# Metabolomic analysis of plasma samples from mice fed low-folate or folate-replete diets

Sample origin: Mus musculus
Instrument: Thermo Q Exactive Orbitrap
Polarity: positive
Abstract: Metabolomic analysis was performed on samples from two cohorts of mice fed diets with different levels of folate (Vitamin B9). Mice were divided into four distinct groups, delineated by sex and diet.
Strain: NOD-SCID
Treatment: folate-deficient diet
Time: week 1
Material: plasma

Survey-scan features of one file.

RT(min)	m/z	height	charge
27.61	1084.634	1.1e5	-
27.61	1071.061	9.0e4	-
27.61	1077.511	8.4e4	-
27.61	1079.835	7.8e4	-
27.61	1094.675	1.1e5	-
27.61	1089.905	1.1e5	-
27.61	1069.720	8.6e4	-
27.61	1042.285	1.2e5	-
27.61	1087.291	1.0e5	-
27.62	1092.279	1.1e5	-
27.62	1035.324	1.1e5	-
27.63	1080.033	8.2e4	-
27.63	1089.279	7.7e4	-
27.63	1041.077	8.6e4	-
27.63	1092.782	8.3e4	-
27.64	1041.745	7.2e4	-
27.64	1090.161	8.0e4	-
27.64	1043.276	8.0e4	-
27.64	1032.677	7.2e4	-
27.64	1049.296	7.2e4	-
27.65	1041.950	9.1e4	-
27.66	1092.159	1.3e5	-
27.66	1094.276	7.8e4	-
27.69	1091.784	1.2e5	-
27.69	1050.020	8.5e4	-
27.73	1094.414	7.2e4	-
27.74	1075.607	7.2e4	-
